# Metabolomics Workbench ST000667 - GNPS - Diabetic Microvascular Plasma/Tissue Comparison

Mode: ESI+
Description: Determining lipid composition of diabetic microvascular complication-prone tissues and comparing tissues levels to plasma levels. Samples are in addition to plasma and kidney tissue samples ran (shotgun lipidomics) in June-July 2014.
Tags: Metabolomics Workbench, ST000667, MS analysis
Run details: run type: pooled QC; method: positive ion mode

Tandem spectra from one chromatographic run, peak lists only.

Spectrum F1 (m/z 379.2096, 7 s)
mz	abundance
336.9899	6
318.9824	10
318.9475	2
318.9258	3
298.9352	2
276.9493	9
274.9953	11
274.9601	5
258.9428	27
257.9532	3
256.9852	10
256.9501	21
232.9498	18
216.9366	3
214.9408	100
198.9455	3
196.9310	6
172.9330	11
154.9225	5
149.0145	10

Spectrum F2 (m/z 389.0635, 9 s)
mz	abundance
389.0641	8
371.0528	20
329.0076	2
195.0356	100
152.9896	2
134.9779	4
116.9680	28

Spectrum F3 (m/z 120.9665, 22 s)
mz	abundance
79.9855	100
61.0727	6
61.0644	48
61.0383	67

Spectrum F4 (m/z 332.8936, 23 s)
mz	abundance
332.8940	16
234.9176	61
136.9406	100

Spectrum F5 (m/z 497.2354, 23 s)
mz	abundance
497.2340	100
414.8959	2
398.9218	8
332.8952	6
316.9200	31
300.9461	9
234.9174	12
218.9427	19
136.9400	26

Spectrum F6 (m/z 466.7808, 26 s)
mz	abundance
466.7791	59
449.1538	20
430.9489	5
413.2698	35
406.9562	67
405.9534	23
393.0848	53
368.8566	22
368.7957	49
337.0192	9
318.7250	4
310.8523	58
308.8459	6
294.8702	60
292.8774	50
286.8004	43
270.8296	11
270.8162	4
260.7562	11
220.9417	48
218.9380	3
189.1644	6
160.9073	6
138.9384	22
136.9357	16
114.8941	82
112.8957	100

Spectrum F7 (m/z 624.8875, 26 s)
mz	abundance
624.8859	100
564.7181	7
542.8793	18
526.9388	23
526.9058	40
526.7494	11
468.8760	6
460.9147	7
444.9091	21
428.9221	11
400.8752	6
370.8597	6
362.9090	8
346.9290	38
332.8994	13
330.9538	14
316.9127	14
308.8541	10
300.9519	7
294.8687	10
292.8667	8
270.8270	6
218.9411	16
176.8775	10
166.9505	28
136.9404	7
114.8965	12
112.8974	8

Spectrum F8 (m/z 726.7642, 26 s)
mz	abundance
726.7545	53
708.3704	16
682.8906	21
666.8783	62
666.7928	20
628.8278	45
628.7942	61
568.6774	14
562.7829	14
546.7896	100
530.8138	48
528.8409	41
464.8022	30
448.8040	42
432.8431	37
428.9517	16
334.9032	15
332.8853	29
316.9148	18
300.9445	26
292.8741	39
268.8382	13
268.8225	16
234.9199	15
234.9123	21
176.8742	18
136.9473	16
112.8974	33

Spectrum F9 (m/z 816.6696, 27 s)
mz	abundance
816.6704	24
756.9066	34
756.7528	100
756.6542	43
756.5747	60
747.7151	26
718.8871	42
718.8115	84
718.7566	25
718.6904	17
658.8063	32
554.8461	73
540.8289	29
538.7193	41
522.8828	29
520.8388	28
488.8473	28
480.9273	41
472.8504	20
458.8773	20
392.8876	31
362.9029	18
358.8705	18
292.8697	65
268.8317	34
166.9526	17
136.9403	22
114.8928	23

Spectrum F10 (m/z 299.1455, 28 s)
mz	abundance
282.1352	28
271.1495	32
264.1330	27
243.0687	29
239.1158	26
238.9984	45
238.9230	73
225.1072	15
222.9812	11
221.0621	13
217.0180	31
212.1278	23
211.1244	22
197.1092	13
187.0021	100
165.0756	42
147.0659	34
136.0831	36
135.0808	91
130.9393	73
129.0561	35
120.9664	13
111.0442	12
107.0870	40
96.9523	15
91.0571	13
85.0281	12
69.0364	25

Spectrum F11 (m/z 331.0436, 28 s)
mz	abundance
331.0471	100
305.0660	4
287.0553	26
271.0265	3
270.9470	36
270.8881	2
269.0461	21
251.0381	9
243.0667	5
232.9928	4
225.0543	13
223.0358	3
210.9876	2
207.0443	14
183.0451	3
181.0643	6
181.0273	2
172.0315	2
166.9493	12
155.0189	2
153.0309	2
136.9372	3
126.0248	2
124.0066	2
121.0102	2
112.8940	2
109.9916	3
56.9668	3

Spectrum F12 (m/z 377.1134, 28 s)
mz	abundance
377.1176	100
360.0128	4
359.1395	4
332.9138	4
317.0952	6
317.0535	3
317.0161	3
295.1308	6
295.0128	8
294.9299	73
294.8774	9
290.8827	3
286.9996	9
279.1976	4
279.1305	5
279.0800	3
278.9526	27
278.8982	5
277.0775	3
274.9749	7
256.9634	30
234.9568	8
180.9655	7
160.8991	5
136.9749	9
136.9402	27
114.8939	9
112.8956	6

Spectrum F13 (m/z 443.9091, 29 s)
mz	abundance
443.9128	70
426.3255	15
426.2943	4
407.9571	20
405.9580	22
383.9778	100
383.1422	7
361.9568	7
293.9777	9
129.0897	4
118.0920	3
117.0943	6
59.0602	2
59.0494	2

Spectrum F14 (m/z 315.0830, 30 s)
mz	abundance
315.0861	100
298.1139	3
297.2404	3
287.1465	3
279.2421	5
255.1110	5
255.0603	3
255.0384	3
254.9734	34
254.9201	4
254.8970	3
243.1160	4
242.1039	6
240.0857	3
238.1053	3
232.9924	47
227.1196	3
215.1179	3
212.0829	5
211.0831	5
209.0896	3
183.0729	3
174.0938	3
161.0740	6
136.9390	5
135.0435	7
119.0866	3
59.0635	28

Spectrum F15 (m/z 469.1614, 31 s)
mz	abundance
469.1565	100
452.1619	9
451.3408	1
451.3258	1
451.1339	1
415.2986	3
409.1560	13
409.0724	1
408.9853	1
408.8954	3
406.9483	14
396.0979	3
349.1289	1
349.0926	2
340.2779	2
332.1330	1
275.0424	3
195.0375	4

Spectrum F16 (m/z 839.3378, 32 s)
mz	abundance
839.3379	11
453.1664	100
425.1353	54

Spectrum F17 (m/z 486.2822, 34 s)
mz	abundance
486.2801	100
469.3830	1
469.3440	26
469.2268	8
451.3049	3
451.2689	7
426.2458	4
426.1405	11
426.0937	12
405.3331	3
387.1843	1
346.0167	36
337.2737	2
302.0252	6
292.1949	5
231.2015	4
226.0184	4
212.0509	4
187.1647	2
177.1109	2
162.1001	2
135.0791	3
133.0985	3
124.9944	4
115.0736	1
105.0723	3
100.1138	14
89.0615	5

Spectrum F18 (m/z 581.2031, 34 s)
mz	abundance
579.3551	3
537.2522	2
522.2351	2
521.2717	3
521.1976	3
521.1741	2
519.1794	2
477.1544	3
453.1725	11
437.1877	3
295.1078	10
283.1091	13
253.0936	6
241.0947	4
195.0358	100
116.9706	9

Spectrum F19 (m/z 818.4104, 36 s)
mz	abundance
818.4077	19
432.2372	48
415.2109	100
404.2061	14
387.1796	24
281.1377	6
135.0806	3
119.0862	11

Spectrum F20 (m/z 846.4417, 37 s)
mz	abundance
846.4363	14
432.2363	44
415.2095	100
413.8843	3
397.2005	4
295.1174	4
281.1384	15
135.0810	6
119.0863	14

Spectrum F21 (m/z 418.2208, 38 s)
mz	abundance
418.2184	100
401.2328	2
401.2111	2
401.2006	4
400.2131	2
383.2172	2
383.1874	2
383.1391	2
298.1324	2
284.1425	3
283.1431	2
281.1009	2
267.1256	4
249.1126	3
137.0889	2
136.0843	6
135.0822	4
133.0719	1
121.0929	20
120.0892	61
119.0872	58
108.0922	3
92.0597	2
91.0526	3
69.0368	2

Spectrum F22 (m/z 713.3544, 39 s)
mz	abundance
713.3488	17
453.1643	7
437.1921	3
416.2169	3
299.1497	100
135.0444	15

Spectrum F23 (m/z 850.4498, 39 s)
mz	abundance
850.4512	69
454.1677	2
453.1712	6
438.1949	5
437.2003	4
436.2453	21
435.2441	48
434.2435	54
433.2402	40
432.2365	19
419.2232	26
418.2190	71
417.2155	100
416.2151	72
415.2101	33
284.1460	3
283.1413	6
282.1372	3
281.1353	4
136.0867	3
135.0824	5
120.0894	12
119.0862	19

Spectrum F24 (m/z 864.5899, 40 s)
mz	abundance
804.1852	4
724.3467	3
456.1682	3
454.1678	15
453.1628	26
450.2598	8
450.2334	8
450.1730	3
449.2367	21
448.2238	5
437.1944	51
434.2477	16
433.2371	37
432.2650	4
432.2337	51
431.2234	5
431.2025	5
417.2172	45
416.2116	49
415.2119	100
299.1335	3
298.1358	11
297.1325	6
295.1256	3
282.1488	3
281.1400	8
120.0924	5
119.0881	6

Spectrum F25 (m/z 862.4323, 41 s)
mz	abundance
862.4344	20
453.1664	3
448.2313	19
447.2543	2
432.2369	41
431.2074	24
416.2114	3
415.2088	100
297.1320	17
281.1401	4
133.0663	2
119.0860	9

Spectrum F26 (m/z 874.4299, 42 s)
mz	abundance
874.4360	36
836.1259	2
460.2663	99
460.2318	50
459.2415	5
459.1754	3
457.1695	5
456.1787	3
455.1696	2
454.1704	2
443.2053	100
441.7845	3
438.1945	3
432.2379	38
417.2136	2
416.2206	3
415.2104	98
281.1360	6
135.0813	4
119.0861	19

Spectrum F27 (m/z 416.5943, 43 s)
mz	abundance
282.1428	3
281.1398	2
136.0849	6
135.0814	10
133.0657	2
120.0902	62
119.0871	100
107.0871	3
91.0560	3

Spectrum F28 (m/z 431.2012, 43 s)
mz	abundance
415.2135	49
414.1960	51
413.3036	19
396.1891	20
395.2937	36
377.2835	7
367.3024	6
297.2137	7
297.1331	43
281.1418	9
280.1255	19
279.1224	29
264.1387	5
264.1261	6
263.1309	8
237.0824	45
195.0352	40
151.0756	11
136.0867	5
135.0807	19
134.0705	9
133.0653	100
129.0560	6
120.0912	18
119.0864	43
116.9703	15
111.0437	8
105.0729	5

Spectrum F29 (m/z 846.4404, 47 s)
mz	abundance
846.4387	9
432.2376	27
415.2109	100
397.2015	2
295.1185	2
281.1393	10
135.0813	4
119.0867	11

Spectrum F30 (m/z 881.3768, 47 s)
mz	abundance
881.3879	14
467.1822	100
453.1662	23

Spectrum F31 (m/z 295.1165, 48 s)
mz	abundance
278.2154	6
278.1807	17
277.2348	8
277.2212	25
277.1161	5
259.2074	5
249.2271	6
237.0835	91
222.1219	53
221.1221	12
195.0370	65
179.0873	5
175.1113	5
166.0579	6
165.0564	4
161.1014	5
157.0516	4
151.1152	5
149.0957	6
133.0671	100
127.0387	5
121.1038	5
119.0883	4
119.0487	7
116.9679	36
105.0743	9
81.0725	4
77.0441	4

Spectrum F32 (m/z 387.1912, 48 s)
mz	abundance
387.1940	100
370.1855	84
369.1799	2
331.1302	95
327.0729	2
314.1221	59
313.1187	17
275.0683	12
258.0595	4
257.0609	2
231.0760	5
227.0515	2
175.0153	42
105.0709	3
101.0633	2
84.0547	2
83.0515	9

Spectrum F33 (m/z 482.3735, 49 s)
mz	abundance
482.3694	59
465.3531	100
465.1846	6
447.3468	93
429.3368	92
422.2256	63
421.2159	16
411.3257	57
405.3350	9
401.3366	31
387.3263	15
385.3090	6
383.3380	8
375.3397	12
333.2383	7
331.2616	11
315.2306	7
303.2290	9
288.2549	17
288.1462	10
283.1764	22
279.2215	6
277.2182	7
223.1706	10
205.1579	7
183.1753	7
175.1543	6
133.0937	11

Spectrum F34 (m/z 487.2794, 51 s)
mz	abundance
487.2778	100
485.7260	1
478.3430	2
478.3208	8
478.3031	1
469.3226	1
467.8135	1
434.2540	3
427.0104	2
405.2162	1
195.0401	2
119.0868	3
73.0807	1
59.0637	25

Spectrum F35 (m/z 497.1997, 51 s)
mz	abundance
497.2033	100
480.3320	3
480.2057	3
461.3195	4
438.1992	2
437.1945	99
434.1545	3
376.9127	3
364.0242	10
363.1307	40
332.9337	4
303.1165	2
229.0567	23
185.0334	3
155.0208	3
143.0206	2
119.0863	2
69.0456	2

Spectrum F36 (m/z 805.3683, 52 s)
mz	abundance
805.3642	28
437.1922	100
391.1703	10

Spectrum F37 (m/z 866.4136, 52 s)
mz	abundance
866.4091	64
760.1990	3
746.1618	5
498.3023	4
468.1951	5
454.1661	70
453.4565	5
453.1632	100
452.2837	6
452.2092	92
452.1503	50
451.2938	4
451.2608	4
451.2083	84
451.1580	36
451.1338	6
450.1583	4
449.1482	6
438.1957	23
437.1896	45
436.1535	3
435.2005	2
435.1826	3
435.1682	20
434.1725	3
432.2325	7
415.2120	25

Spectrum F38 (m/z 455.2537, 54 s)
mz	abundance
455.2513	100
453.7086	1
59.0632	36

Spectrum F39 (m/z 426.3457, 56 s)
mz	abundance
426.3409	100
409.3138	80
409.2294	2
409.1771	3
409.1615	3
408.3734	3
390.3475	4
389.9788	3
373.3201	2
373.2759	3
363.2867	3
353.0947	4
347.0238	4
321.2663	3
283.1749	34
259.2206	4
239.1481	2
221.1414	3
215.2003	5
177.1121	5
133.0866	15
120.0908	2
119.0872	2
89.0607	14
71.0879	3
59.0629	3
57.0732	2

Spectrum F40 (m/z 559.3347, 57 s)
mz	abundance
559.3355	100
542.4017	5
542.3259	2
542.2553	1
541.9628	1
503.1541	9
501.2909	2
499.2764	1
499.2143	2
499.1855	1
499.1149	1
497.1254	1
479.1194	1
437.1980	1
415.2000	2
409.1768	1
365.1363	39
363.9784	1
217.0215	1
133.0838	2
119.0882	1
59.0635	10

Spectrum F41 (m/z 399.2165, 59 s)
mz	abundance
343.1300	100
338.9656	10
299.1612	8
287.0695	23
283.1095	9
256.9639	6
235.1508	4
227.0473	9
214.9547	2
199.0737	4
175.0145	5
119.0866	21
83.0485	5

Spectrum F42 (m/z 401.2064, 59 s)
mz	abundance
401.2082	100
384.1938	5
358.9978	2
356.9818	2
345.1375	9
341.0955	3
314.9658	2
300.1554	5
296.9608	4
289.0705	3
256.9655	2
240.9304	2
234.1321	4
234.1197	7
233.1238	3
233.1109	4
188.1135	15
187.1123	6
170.1057	3
159.1164	7
158.1025	3
157.0976	3
134.0695	6
133.0668	13
120.0899	3
119.0900	6
59.0636	92
58.8966	2

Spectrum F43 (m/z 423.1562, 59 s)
mz	abundance
423.1556	100
406.1647	15
350.1019	11
349.0958	4
346.0204	9
302.0320	1
300.0033	1
294.0309	2
293.0322	3
284.0234	1
256.9361	1
196.0419	1
195.0313	1
175.0150	1

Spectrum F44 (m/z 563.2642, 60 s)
mz	abundance
563.2682	100
521.3146	2
507.2023	1
503.2990	2
503.2288	2
503.1205	1
481.2001	1
414.7619	1
195.0367	13
116.9656	2
59.0630	16

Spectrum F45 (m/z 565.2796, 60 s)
mz	abundance
565.2748	100
548.2875	2
548.2639	1
523.3206	2
509.2347	1
509.2138	4
506.2295	10
505.3067	8
505.2352	4
505.2131	1
505.1492	3
467.2520	1
449.1454	4
393.0859	1
382.9204	1
371.0522	30
353.0462	1
329.0080	4
294.9949	2
264.1332	1
253.0795	1
196.0384	2
195.0365	14
139.1228	1
116.9690	2
59.0637	8

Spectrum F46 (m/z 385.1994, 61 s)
mz	abundance
367.3435	6
367.3056	4
367.1298	7
350.2734	2
332.2610	3
325.1713	5
324.9639	2
324.0021	5
295.0896	3
293.0961	6
266.0447	5
265.1457	3
264.9919	4
251.1285	47
235.1438	3
235.1315	6
171.1155	4
151.0751	3
135.0809	3
133.0652	100
105.0719	7

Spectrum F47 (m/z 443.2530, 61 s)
mz	abundance
443.2523	100
408.3189	3
389.3430	8
357.0259	2
339.0253	1
338.9396	1
322.9849	2
275.0108	1
218.9445	1
172.9447	1
147.1217	5
119.0934	2
119.0827	1
59.0634	52

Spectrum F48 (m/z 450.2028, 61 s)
mz	abundance
450.2027	9
433.1739	100
432.8792	6
415.3098	7
397.3043	3
394.0889	13
393.0746	5
337.0415	3
245.0002	2
135.0796	6
133.0663	2
119.0856	47
107.0860	3
98.9864	2

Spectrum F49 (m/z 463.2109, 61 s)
mz	abundance
463.2091	100
446.1141	3
445.3326	2
433.1961	9
422.1687	2
403.2613	2
403.2154	6
381.0973	4
365.1315	3
227.0226	2
195.0349	6
120.0930	2
118.0717	1
59.0634	26

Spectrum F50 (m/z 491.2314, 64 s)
mz	abundance
491.2296	100
473.3640	9
473.3371	3
456.2518	2
455.3430	10
437.3441	2
432.2178	48
431.2391	15
431.2165	8
429.0577	2
413.3336	3
403.3537	4
387.2533	5
377.2747	3
371.2137	11
329.1995	3
297.2594	3
296.2512	2
293.1701	5
286.2440	7
263.1322	5
263.1182	2
256.9586	4
195.0353	9
116.9639	2
104.1052	7
86.0999	3
59.0623	24

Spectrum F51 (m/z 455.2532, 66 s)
mz	abundance
455.2516	100
438.3356	2
437.3423	2
437.1625	2
394.9988	3
337.2048	3
334.9200	2
59.0628	75
